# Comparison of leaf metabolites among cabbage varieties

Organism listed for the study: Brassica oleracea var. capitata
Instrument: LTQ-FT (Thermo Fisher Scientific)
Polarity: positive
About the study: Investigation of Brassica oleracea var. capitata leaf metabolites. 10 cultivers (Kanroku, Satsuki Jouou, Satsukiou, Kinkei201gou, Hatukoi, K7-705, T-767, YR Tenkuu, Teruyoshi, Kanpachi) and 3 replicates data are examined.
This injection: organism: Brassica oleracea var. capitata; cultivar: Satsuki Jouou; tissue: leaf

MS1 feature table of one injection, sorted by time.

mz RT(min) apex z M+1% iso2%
380.037 31.58 1.7e4 - - -
241.074 31.62 1.5e4 - - -
540.604 31.62 9.5e3 3 77 -
611.214 31.62 7.0e3 - - -
1104.701 31.65 7.7e3 - - -
1118.791 31.65 6.5e3 - - -
376.042 31.68 5.1e4 - - -
541.281 31.68 2.9e4 - - -
249.206 31.68 1.8e4 - - -
1101.766 31.68 5.6e3 - - -
811.401 31.72 2.6e4 - - -
224.185 31.72 1.8e4 - - -
199.029 31.72 1.1e4 - - -
611.263 31.75 8.5e3 - - -
311.994 31.75 5.7e3 - - -
693.448 31.78 1.2e4 - - -
834.522 31.78 9.8e3 - - -
391.283 31.78 7.2e3 - - -
266.232 31.82 4.9e4 - - -
1102.739 31.82 7.2e3 - - -
309.997 31.85 1.4e4 - - -
142.097 31.85 1.2e4 - - -
1102.621 31.85 1.1e4 - - -
1124.722 31.85 7.3e3 - - -
726.378 31.88 8.6e3 - - -
239.211 31.91 1.0e4 - - -
607.264 31.95 3.2e4 1 26 -
249.206 31.95 1.5e4 - - -
1140.703 31.95 6.6e3 - - -
1120.650 31.98 5.8e3 - - -
241.074 32.01 1.4e4 - - -
495.106 32.01 4.6e3 - - -
1133.741 32.05 1.2e4 - - -
198.185 32.05 1.1e4 - - -
207.159 32.05 8.0e3 - - -
308.000 32.08 2.1e4 - - -
726.346 32.08 1.2e4 - - -
811.903 32.08 1.2e4 - - -
376.020 32.08 7.2e3 - - -
382.029 32.11 2.8e4 - - -
